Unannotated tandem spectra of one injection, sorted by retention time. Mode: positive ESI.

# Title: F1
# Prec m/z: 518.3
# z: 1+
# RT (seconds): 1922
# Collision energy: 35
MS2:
(169.0 | 76)
(188.1 | 67)
(199.1 | 90)
(217.0 | 463)
(221.2 | 69)
(227.2 | 64)
(238.5 | 200)
(239.2 | 366)
(257.2 | 296)
(277.6 | 95)
(302.2 | 63)
(303.4 | 60)
(331.3 | 189)
(336.9 | 89)
(349.3 | 145)
(357.5 | 150)
(367.1 | 210)
(369.2 | 741)
(389.1 | 71)
(401.2 | 69)
(434.0 | 97)
(435.9 | 139)
(436.6 | 78)
(437.2 | 457)
(450.3 | 150)
(453.2 | 64)
(454.5 | 340)
(455.2 | 743)
(472.2 | 367)
(473.3 | 999)
(474.2 | 66)
(482.1 | 65)
(485.3 | 68)
(486.2 | 146)
(499.4 | 211)
(500.4 | 362)

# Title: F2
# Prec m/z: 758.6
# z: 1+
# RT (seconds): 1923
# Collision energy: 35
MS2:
(221.2 | 23)
(416.2 | 22)
(423.3 | 24)
(448.3 | 27)
(449.6 | 24)
(450.5 | 26)
(454.2 | 35)
(458.6 | 24)
(496.4 | 44)
(501.3 | 78)
(584.4 | 27)
(599.5 | 999)
(600.5 | 322)
(601.5 | 116)
(640.9 | 22)
(659.5 | 28)
(671.6 | 60)
(673.0 | 26)
(694.2 | 37)
(695.1 | 64)
(697.3 | 43)
(704.2 | 30)
(709.1 | 22)
(710.0 | 28)
(711.4 | 150)
(712.5 | 90)
(713.5 | 192)
(714.5 | 106)
(715.6 | 23)
(718.7 | 27)
(721.4 | 90)
(723.4 | 22)
(738.5 | 107)
(739.6 | 198)
(740.5 | 139)
(741.5 | 81)

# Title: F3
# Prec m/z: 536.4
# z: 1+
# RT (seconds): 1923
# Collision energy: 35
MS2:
(187.2 | 100)
(205.1 | 113)
(217.3 | 275)
(223.0 | 354)
(244.4 | 247)
(245.2 | 207)
(250.7 | 196)
(274.9 | 192)
(278.2 | 102)
(282.6 | 148)
(305.9 | 107)
(322.8 | 593)
(348.3 | 106)
(377.6 | 118)
(407.4 | 108)
(432.1 | 235)
(438.1 | 144)
(450.6 | 132)
(455.3 | 354)
(456.6 | 158)
(465.3 | 108)
(470.8 | 172)
(473.1 | 431)
(476.9 | 130)
(482.4 | 185)
(490.2 | 712)
(491.2 | 999)
(492.5 | 106)
(493.6 | 169)
(496.5 | 104)
(499.9 | 102)
(500.7 | 313)
(507.2 | 137)
(518.3 | 917)
(519.2 | 173)
(526.7 | 143)

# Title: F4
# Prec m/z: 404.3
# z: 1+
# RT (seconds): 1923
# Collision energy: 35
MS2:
(323.3 | 55)
(325.2 | 56)
(341.2 | 999)
(359.1 | 286)
(369.2 | 20)
(386.2 | 27)
(387.3 | 21)

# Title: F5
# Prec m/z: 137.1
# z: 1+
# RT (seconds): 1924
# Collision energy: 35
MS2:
(81.0 | 25)
(90.0 | 999)
(91.1 | 30)
(95.0 | 49)
(109.1 | 26)
(119.0 | 34)
(120.1 | 72)

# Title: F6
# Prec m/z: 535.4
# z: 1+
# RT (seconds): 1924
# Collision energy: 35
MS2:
(161.4 | 132)
(201.3 | 156)
(216.9 | 210)
(220.9 | 95)
(234.3 | 97)
(243.7 | 194)
(244.3 | 133)
(261.5 | 104)
(266.0 | 85)
(280.2 | 116)
(287.3 | 85)
(312.1 | 119)
(313.5 | 99)
(322.9 | 89)
(327.3 | 92)
(356.7 | 185)
(393.5 | 142)
(394.5 | 84)
(423.4 | 86)
(427.1 | 115)
(437.4 | 112)
(454.1 | 243)
(472.1 | 432)
(474.4 | 163)
(476.7 | 365)
(481.3 | 391)
(483.0 | 107)
(489.3 | 193)
(490.0 | 399)
(491.2 | 506)
(499.3 | 306)
(500.0 | 182)
(502.2 | 105)
(517.2 | 999)
(518.1 | 122)
(526.4 | 108)

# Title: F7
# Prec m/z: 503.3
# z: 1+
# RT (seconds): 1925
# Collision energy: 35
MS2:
(171.8 | 97)
(173.2 | 143)
(174.2 | 92)
(203.2 | 141)
(204.1 | 163)
(205.0 | 303)
(205.9 | 125)
(237.0 | 126)
(238.1 | 103)
(241.0 | 143)
(255.1 | 115)
(256.1 | 94)
(269.3 | 86)
(292.1 | 76)
(293.1 | 120)
(302.0 | 245)
(308.9 | 87)
(310.1 | 525)
(311.0 | 999)
(317.2 | 126)
(318.4 | 136)
(341.3 | 67)
(352.2 | 228)
(364.2 | 73)
(374.1 | 71)
(402.1 | 87)
(417.2 | 416)
(424.5 | 79)
(441.1 | 145)
(442.2 | 77)
(459.0 | 82)
(459.8 | 153)
(460.4 | 272)
(477.9 | 69)
(486.3 | 84)
(487.5 | 150)

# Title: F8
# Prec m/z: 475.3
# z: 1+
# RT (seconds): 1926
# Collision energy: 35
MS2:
(149.1 | 77)
(185.3 | 77)
(203.1 | 128)
(204.2 | 206)
(204.9 | 277)
(215.0 | 131)
(228.1 | 78)
(238.3 | 619)
(255.0 | 89)
(256.0 | 299)
(289.2 | 134)
(291.3 | 166)
(309.4 | 170)
(310.2 | 547)
(311.0 | 349)
(316.3 | 80)
(328.1 | 82)
(334.2 | 313)
(345.3 | 231)
(351.5 | 94)
(352.2 | 999)
(368.4 | 326)
(369.4 | 125)
(370.0 | 683)
(385.9 | 316)
(387.0 | 70)
(389.3 | 149)
(395.2 | 108)
(403.8 | 283)
(413.7 | 183)
(419.3 | 803)
(431.2 | 195)
(432.2 | 282)
(458.6 | 166)
(459.3 | 578)
(460.2 | 85)

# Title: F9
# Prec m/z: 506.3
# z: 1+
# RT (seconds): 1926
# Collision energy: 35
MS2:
(152.2 | 70)
(173.1 | 212)
(204.0 | 158)
(204.9 | 323)
(206.1 | 270)
(238.0 | 65)
(239.1 | 103)
(241.3 | 83)
(243.2 | 60)
(255.1 | 75)
(256.0 | 142)
(257.2 | 117)
(269.0 | 89)
(274.0 | 85)
(294.2 | 100)
(302.3 | 164)
(310.5 | 312)
(311.2 | 598)
(312.0 | 999)
(317.2 | 91)
(318.1 | 152)
(329.2 | 76)
(335.4 | 65)
(352.2 | 85)
(374.0 | 84)
(403.2 | 69)
(417.1 | 113)
(418.2 | 424)
(424.7 | 148)
(443.0 | 161)
(460.2 | 176)
(461.1 | 348)
(462.3 | 93)
(474.4 | 58)
(487.5 | 97)
(488.4 | 162)

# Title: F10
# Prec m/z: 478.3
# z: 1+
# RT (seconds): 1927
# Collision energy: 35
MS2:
(148.7 | 67)
(187.4 | 90)
(204.2 | 156)
(204.9 | 333)
(206.0 | 72)
(238.1 | 115)
(239.2 | 366)
(256.3 | 165)
(257.2 | 350)
(281.3 | 71)
(290.2 | 160)
(310.6 | 236)
(311.4 | 226)
(312.1 | 122)
(329.1 | 101)
(335.3 | 93)
(346.2 | 159)
(353.1 | 625)
(369.2 | 216)
(370.3 | 201)
(371.0 | 479)
(386.4 | 107)
(387.3 | 194)
(390.3 | 91)
(393.0 | 87)
(397.3 | 117)
(404.3 | 134)
(414.2 | 90)
(415.2 | 221)
(420.3 | 999)
(432.2 | 145)
(433.3 | 338)
(442.8 | 103)
(459.4 | 97)
(460.3 | 484)
(461.3 | 84)

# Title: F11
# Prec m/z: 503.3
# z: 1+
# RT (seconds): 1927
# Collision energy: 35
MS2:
(151.1 | 77)
(172.2 | 153)
(173.1 | 148)
(203.2 | 162)
(204.1 | 346)
(205.0 | 324)
(206.0 | 97)
(236.0 | 81)
(238.1 | 94)
(253.9 | 110)
(255.1 | 136)
(256.3 | 92)
(292.0 | 141)
(293.0 | 89)
(299.6 | 97)
(301.0 | 171)
(302.0 | 137)
(309.1 | 336)
(310.1 | 999)
(310.9 | 751)
(316.2 | 139)
(317.3 | 118)
(318.4 | 163)
(319.4 | 86)
(327.1 | 78)
(372.1 | 114)
(416.2 | 271)
(417.1 | 213)
(423.3 | 105)
(441.1 | 98)
(457.9 | 78)
(459.0 | 452)
(460.0 | 420)
(485.4 | 111)
(486.3 | 141)
(487.3 | 163)

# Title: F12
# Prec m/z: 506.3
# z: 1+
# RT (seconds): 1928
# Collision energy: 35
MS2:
(147.8 | 57)
(152.9 | 71)
(173.0 | 141)
(174.2 | 99)
(204.0 | 200)
(205.0 | 519)
(206.1 | 167)
(238.2 | 91)
(239.1 | 69)
(255.7 | 94)
(256.6 | 74)
(274.1 | 54)
(293.2 | 100)
(294.2 | 94)
(300.3 | 55)
(301.3 | 50)
(302.1 | 100)
(303.1 | 101)
(310.3 | 209)
(311.1 | 999)
(312.1 | 773)
(318.0 | 110)
(319.3 | 62)
(329.1 | 59)
(374.2 | 107)
(387.0 | 56)
(416.2 | 47)
(417.3 | 176)
(418.2 | 327)
(443.0 | 127)
(459.7 | 73)
(460.5 | 85)
(461.4 | 249)
(462.3 | 67)
(487.5 | 221)
(488.5 | 102)

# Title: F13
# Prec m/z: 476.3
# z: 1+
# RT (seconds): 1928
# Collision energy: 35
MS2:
(137.2 | 62)
(204.1 | 115)
(205.1 | 315)
(221.2 | 96)
(223.1 | 53)
(237.2 | 101)
(238.1 | 61)
(239.1 | 380)
(243.3 | 61)
(256.4 | 101)
(257.2 | 175)
(292.2 | 91)
(293.2 | 65)
(311.0 | 418)
(311.9 | 206)
(334.9 | 210)
(346.2 | 373)
(352.3 | 101)
(353.2 | 529)
(369.0 | 123)
(370.1 | 235)
(370.9 | 432)
(381.2 | 83)
(387.0 | 204)
(390.2 | 144)
(397.3 | 138)
(404.5 | 162)
(414.3 | 122)
(415.3 | 266)
(419.5 | 220)
(420.3 | 999)
(432.5 | 136)
(433.3 | 103)
(442.6 | 169)
(459.4 | 223)
(460.4 | 371)

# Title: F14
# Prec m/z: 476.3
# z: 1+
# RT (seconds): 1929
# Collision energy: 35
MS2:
(149.2 | 94)
(204.5 | 169)
(205.1 | 254)
(238.2 | 288)
(240.2 | 98)
(253.4 | 60)
(254.7 | 60)
(256.0 | 390)
(265.3 | 58)
(273.3 | 95)
(292.3 | 88)
(310.1 | 252)
(311.0 | 179)
(316.3 | 59)
(334.0 | 186)
(345.3 | 100)
(346.1 | 92)
(351.1 | 101)
(352.2 | 545)
(368.2 | 186)
(368.8 | 71)
(369.7 | 999)
(384.9 | 142)
(386.1 | 295)
(389.2 | 73)
(395.2 | 116)
(403.0 | 181)
(403.9 | 219)
(412.2 | 73)
(414.0 | 159)
(419.3 | 616)
(431.1 | 150)
(432.2 | 222)
(458.6 | 275)
(459.4 | 421)
(460.3 | 62)

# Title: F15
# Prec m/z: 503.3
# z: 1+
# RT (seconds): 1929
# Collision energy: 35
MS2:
(151.0 | 158)
(172.0 | 185)
(173.1 | 186)
(202.9 | 262)
(204.0 | 372)
(205.1 | 307)
(236.1 | 127)
(237.2 | 94)
(254.1 | 179)
(255.2 | 283)
(271.0 | 71)
(291.0 | 130)
(291.9 | 195)
(300.2 | 98)
(300.9 | 142)
(308.3 | 192)
(309.0 | 529)
(309.6 | 542)
(310.2 | 999)
(316.1 | 153)
(317.3 | 110)
(318.3 | 161)
(327.0 | 178)
(373.2 | 68)
(415.1 | 133)
(416.3 | 647)
(423.2 | 135)
(436.1 | 67)
(441.1 | 268)
(444.3 | 77)
(457.7 | 79)
(458.3 | 128)
(459.1 | 270)
(460.1 | 68)
(485.6 | 192)
(486.5 | 150)

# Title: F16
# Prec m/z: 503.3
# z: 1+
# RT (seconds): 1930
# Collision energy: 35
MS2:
(152.1 | 165)
(172.3 | 122)
(173.0 | 183)
(203.2 | 273)
(204.1 | 473)
(205.1 | 499)
(206.0 | 121)
(255.1 | 132)
(256.2 | 187)
(271.0 | 113)
(291.9 | 123)
(300.2 | 110)
(301.1 | 272)
(302.0 | 163)
(309.1 | 445)
(310.1 | 999)
(311.0 | 948)
(311.7 | 113)
(316.9 | 159)
(318.3 | 189)
(319.4 | 102)
(327.1 | 100)
(328.1 | 100)
(329.1 | 163)
(358.4 | 98)
(373.3 | 127)
(374.2 | 107)
(416.2 | 248)
(417.2 | 300)
(441.0 | 258)
(458.5 | 251)
(459.3 | 339)
(460.2 | 420)
(461.3 | 147)
(486.4 | 202)
(487.3 | 139)

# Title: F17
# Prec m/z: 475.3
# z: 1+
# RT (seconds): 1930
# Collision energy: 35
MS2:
(149.2 | 156)
(169.3 | 95)
(185.1 | 126)
(204.8 | 728)
(206.0 | 108)
(238.2 | 585)
(239.9 | 143)
(255.2 | 178)
(256.2 | 855)
(291.2 | 128)
(296.1 | 155)
(309.2 | 164)
(310.2 | 626)
(311.1 | 315)
(328.3 | 203)
(334.0 | 568)
(345.4 | 243)
(352.2 | 906)
(368.2 | 409)
(369.6 | 854)
(370.2 | 239)
(385.4 | 128)
(386.2 | 448)
(389.3 | 137)
(395.1 | 269)
(396.1 | 114)
(403.4 | 302)
(413.0 | 428)
(414.0 | 198)
(419.3 | 639)
(430.7 | 165)
(432.3 | 154)
(435.8 | 96)
(458.4 | 96)
(459.4 | 999)
(460.3 | 92)

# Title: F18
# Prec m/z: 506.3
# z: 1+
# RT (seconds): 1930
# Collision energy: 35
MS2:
(149.1 | 65)
(151.0 | 67)
(152.1 | 71)
(173.1 | 120)
(174.1 | 92)
(204.0 | 181)
(205.0 | 377)
(206.0 | 222)
(238.2 | 109)
(239.1 | 75)
(241.3 | 55)
(255.1 | 92)
(256.1 | 163)
(257.1 | 90)
(294.2 | 64)
(302.0 | 195)
(302.9 | 73)
(310.3 | 350)
(311.1 | 634)
(312.1 | 999)
(317.2 | 58)
(318.1 | 87)
(329.2 | 83)
(330.2 | 61)
(352.2 | 71)
(353.1 | 63)
(373.4 | 100)
(374.1 | 60)
(375.2 | 62)
(417.0 | 163)
(418.3 | 278)
(442.6 | 73)
(443.5 | 66)
(460.3 | 100)
(461.2 | 177)
(488.3 | 192)

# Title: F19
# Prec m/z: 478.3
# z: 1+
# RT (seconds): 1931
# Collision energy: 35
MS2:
(179.1 | 73)
(204.2 | 80)
(205.0 | 208)
(239.2 | 307)
(241.3 | 74)
(243.3 | 70)
(255.1 | 86)
(257.1 | 197)
(267.4 | 74)
(292.2 | 121)
(310.4 | 112)
(311.2 | 253)
(311.9 | 201)
(329.0 | 98)
(335.2 | 155)
(346.3 | 194)
(348.4 | 133)
(353.0 | 451)
(369.2 | 338)
(370.3 | 239)
(371.0 | 514)
(381.2 | 94)
(387.2 | 227)
(390.3 | 98)
(396.8 | 95)
(403.7 | 88)
(404.5 | 92)
(415.2 | 353)
(419.5 | 107)
(420.4 | 999)
(432.2 | 76)
(433.1 | 302)
(449.5 | 79)
(459.4 | 86)
(460.4 | 360)
(461.4 | 120)

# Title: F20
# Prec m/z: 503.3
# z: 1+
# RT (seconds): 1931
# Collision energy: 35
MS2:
(151.1 | 46)
(171.3 | 53)
(172.1 | 51)
(173.0 | 73)
(203.2 | 193)
(204.1 | 203)
(205.0 | 161)
(211.2 | 57)
(236.0 | 71)
(237.1 | 58)
(254.1 | 56)
(255.0 | 90)
(291.1 | 42)
(292.1 | 43)
(299.9 | 103)
(301.1 | 74)
(308.2 | 64)
(309.0 | 215)
(309.9 | 999)
(315.6 | 96)
(318.4 | 47)
(326.9 | 49)
(328.2 | 126)
(373.2 | 86)
(416.2 | 322)
(423.1 | 48)
(440.7 | 103)
(441.4 | 118)
(443.2 | 45)
(459.1 | 228)
(460.4 | 79)
(471.1 | 60)
(472.5 | 62)
(485.3 | 115)
(486.2 | 95)
(486.8 | 56)

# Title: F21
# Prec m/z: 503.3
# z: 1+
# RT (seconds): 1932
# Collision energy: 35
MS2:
(172.1 | 98)
(173.0 | 154)
(174.0 | 109)
(203.1 | 88)
(204.1 | 346)
(205.1 | 326)
(206.0 | 83)
(238.3 | 89)
(255.2 | 179)
(272.2 | 85)
(300.2 | 94)
(301.2 | 122)
(302.2 | 187)
(308.5 | 114)
(309.3 | 237)
(310.1 | 891)
(310.9 | 999)
(312.0 | 252)
(317.2 | 102)
(318.3 | 161)
(328.1 | 148)
(329.2 | 130)
(358.4 | 91)
(373.1 | 91)
(416.1 | 184)
(417.2 | 266)
(419.2 | 92)
(440.6 | 127)
(441.3 | 181)
(458.2 | 201)
(459.2 | 465)
(460.2 | 127)
(461.4 | 109)
(486.2 | 129)
(487.2 | 370)
(488.1 | 90)

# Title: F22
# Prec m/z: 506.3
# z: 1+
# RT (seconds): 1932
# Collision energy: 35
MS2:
(147.1 | 55)
(173.1 | 195)
(174.2 | 100)
(178.6 | 75)
(204.2 | 154)
(205.0 | 458)
(206.0 | 281)
(238.0 | 105)
(239.3 | 174)
(256.2 | 145)
(257.2 | 128)
(268.5 | 95)
(271.2 | 53)
(293.2 | 58)
(296.2 | 60)
(302.0 | 176)
(303.0 | 104)
(310.3 | 285)
(311.1 | 876)
(312.0 | 999)
(318.1 | 96)
(319.3 | 157)
(329.3 | 68)
(373.3 | 70)
(374.1 | 53)
(375.1 | 53)
(387.8 | 70)
(417.3 | 165)
(418.2 | 311)
(420.9 | 53)
(424.8 | 66)
(442.5 | 269)
(460.2 | 238)
(461.4 | 438)
(487.5 | 159)
(488.3 | 203)

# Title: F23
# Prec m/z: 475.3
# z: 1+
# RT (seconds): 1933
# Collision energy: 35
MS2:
(203.2 | 92)
(204.2 | 138)
(205.1 | 526)
(238.1 | 284)
(256.0 | 367)
(265.1 | 108)
(289.1 | 166)
(310.3 | 417)
(311.2 | 220)
(316.4 | 84)
(328.2 | 138)
(333.8 | 172)
(334.5 | 269)
(345.3 | 171)
(352.1 | 999)
(364.4 | 98)
(367.9 | 358)
(369.4 | 921)
(370.1 | 706)
(372.3 | 96)
(377.5 | 85)
(385.3 | 92)
(386.1 | 336)
(396.3 | 330)
(403.6 | 415)
(414.3 | 267)
(419.3 | 699)
(429.8 | 103)
(430.5 | 104)
(431.6 | 177)
(432.5 | 174)
(433.6 | 83)
(441.6 | 129)
(442.4 | 84)
(458.4 | 218)
(459.5 | 701)

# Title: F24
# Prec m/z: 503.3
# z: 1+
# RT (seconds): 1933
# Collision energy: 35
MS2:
(150.3 | 75)
(172.1 | 101)
(173.1 | 260)
(174.4 | 97)
(202.6 | 258)
(204.0 | 391)
(205.1 | 413)
(237.3 | 153)
(252.4 | 77)
(254.1 | 64)
(255.1 | 169)
(291.8 | 91)
(300.2 | 87)
(301.1 | 206)
(308.1 | 133)
(309.1 | 770)
(310.0 | 999)
(316.2 | 137)
(317.3 | 59)
(327.4 | 87)
(328.1 | 100)
(350.4 | 67)
(358.3 | 67)
(372.2 | 60)
(373.1 | 80)
(399.0 | 58)
(415.2 | 141)
(416.2 | 365)
(418.7 | 125)
(423.3 | 163)
(441.2 | 225)
(445.6 | 59)
(459.2 | 520)
(460.3 | 68)
(485.4 | 173)
(486.3 | 316)

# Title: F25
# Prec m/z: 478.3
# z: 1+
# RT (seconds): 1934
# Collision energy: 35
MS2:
(157.1 | 107)
(169.0 | 121)
(204.9 | 437)
(206.0 | 95)
(238.0 | 119)
(239.1 | 181)
(241.0 | 141)
(256.6 | 239)
(257.3 | 85)
(279.0 | 81)
(311.1 | 205)
(335.3 | 126)
(346.4 | 293)
(353.2 | 598)
(369.2 | 142)
(370.4 | 145)
(371.0 | 441)
(375.4 | 181)
(379.2 | 91)
(381.5 | 158)
(386.8 | 410)
(392.9 | 135)
(396.3 | 89)
(397.3 | 95)
(404.2 | 225)
(404.9 | 169)
(415.2 | 446)
(419.3 | 235)
(420.4 | 999)
(431.5 | 138)
(432.4 | 262)
(433.2 | 255)
(441.3 | 95)
(442.5 | 140)
(459.8 | 407)
(460.7 | 543)

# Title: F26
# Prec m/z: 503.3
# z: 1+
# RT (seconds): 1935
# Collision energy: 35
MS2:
(172.9 | 68)
(173.9 | 103)
(204.2 | 132)
(205.1 | 268)
(206.2 | 97)
(211.3 | 67)
(221.2 | 57)
(229.5 | 68)
(238.6 | 78)
(255.1 | 83)
(256.2 | 141)
(268.4 | 50)
(284.3 | 61)
(293.2 | 80)
(301.1 | 95)
(302.1 | 67)
(309.9 | 70)
(310.9 | 999)
(317.2 | 70)
(318.3 | 96)
(358.3 | 137)
(362.5 | 53)
(404.3 | 54)
(407.6 | 58)
(412.9 | 59)
(417.1 | 150)
(423.4 | 84)
(442.4 | 56)
(445.2 | 60)
(447.6 | 57)
(459.1 | 223)
(460.1 | 407)
(461.3 | 145)
(472.5 | 174)
(487.2 | 349)
(488.5 | 50)

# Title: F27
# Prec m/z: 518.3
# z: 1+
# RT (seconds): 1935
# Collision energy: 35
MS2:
(199.1 | 242)
(216.9 | 999)
(218.0 | 119)
(221.0 | 55)
(237.5 | 77)
(238.1 | 433)
(239.1 | 417)
(254.8 | 72)
(256.0 | 267)
(257.0 | 287)
(296.9 | 36)
(308.8 | 44)
(316.1 | 61)
(316.9 | 40)
(330.7 | 85)
(348.1 | 119)
(349.2 | 116)
(365.3 | 64)
(366.1 | 346)
(367.2 | 319)
(383.8 | 80)
(384.9 | 47)
(389.2 | 107)
(417.8 | 44)
(428.4 | 39)
(429.4 | 53)
(430.4 | 35)
(436.2 | 174)
(437.2 | 281)
(453.9 | 748)
(455.1 | 496)
(471.4 | 83)
(472.3 | 569)
(473.2 | 891)
(499.6 | 126)
(500.6 | 50)

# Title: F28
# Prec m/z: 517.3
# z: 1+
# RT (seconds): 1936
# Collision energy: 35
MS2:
(189.1 | 26)
(199.0 | 121)
(216.9 | 676)
(218.1 | 62)
(220.0 | 31)
(236.1 | 59)
(237.1 | 229)
(238.1 | 342)
(255.1 | 151)
(256.0 | 217)
(307.1 | 36)
(315.0 | 55)
(329.0 | 25)
(347.0 | 78)
(348.1 | 100)
(365.2 | 228)
(366.2 | 333)
(383.0 | 64)
(383.8 | 50)
(388.4 | 124)
(389.4 | 89)
(409.8 | 42)
(417.2 | 28)
(428.3 | 41)
(429.4 | 43)
(435.0 | 164)
(436.2 | 145)
(452.2 | 61)
(453.1 | 381)
(454.1 | 302)
(470.6 | 45)
(471.3 | 274)
(472.3 | 999)
(473.3 | 145)
(498.5 | 41)
(499.4 | 68)

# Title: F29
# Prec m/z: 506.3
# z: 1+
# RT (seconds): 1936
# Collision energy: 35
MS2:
(174.0 | 93)
(186.3 | 90)
(193.3 | 177)
(204.2 | 158)
(205.0 | 268)
(205.9 | 111)
(211.0 | 94)
(221.2 | 88)
(238.2 | 101)
(239.1 | 93)
(257.1 | 107)
(267.1 | 89)
(283.3 | 122)
(303.0 | 126)
(311.0 | 411)
(311.9 | 991)
(319.4 | 114)
(323.5 | 102)
(329.3 | 126)
(335.3 | 102)
(367.7 | 100)
(375.2 | 191)
(393.0 | 90)
(418.1 | 164)
(425.4 | 371)
(442.5 | 93)
(443.3 | 162)
(460.3 | 119)
(461.3 | 999)
(462.2 | 206)
(464.9 | 136)
(470.0 | 124)
(471.1 | 143)
(473.3 | 318)
(488.2 | 681)
(489.1 | 311)

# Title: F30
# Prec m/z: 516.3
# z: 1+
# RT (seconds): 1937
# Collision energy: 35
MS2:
(199.1 | 261)
(216.3 | 141)
(216.9 | 999)
(217.9 | 142)
(237.2 | 197)
(238.1 | 377)
(239.0 | 421)
(240.0 | 154)
(254.9 | 185)
(256.2 | 279)
(257.2 | 173)
(258.1 | 70)
(314.5 | 77)
(315.2 | 107)
(316.2 | 165)
(348.1 | 112)
(349.1 | 147)
(365.1 | 180)
(366.2 | 452)
(367.2 | 451)
(368.3 | 155)
(384.0 | 99)
(385.0 | 72)
(389.3 | 136)
(436.2 | 195)
(437.2 | 228)
(438.1 | 120)
(453.3 | 447)
(454.2 | 719)
(455.1 | 590)
(456.1 | 109)
(471.5 | 316)
(472.3 | 927)
(473.3 | 834)
(474.4 | 96)
(500.4 | 69)

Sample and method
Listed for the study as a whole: Medicago truncatula, blank sample
MS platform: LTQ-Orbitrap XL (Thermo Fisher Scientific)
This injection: tissue: shoot; cultivar: Jemalong A17; treatment: 13C-labeled; organism: Medicago truncatula
Project: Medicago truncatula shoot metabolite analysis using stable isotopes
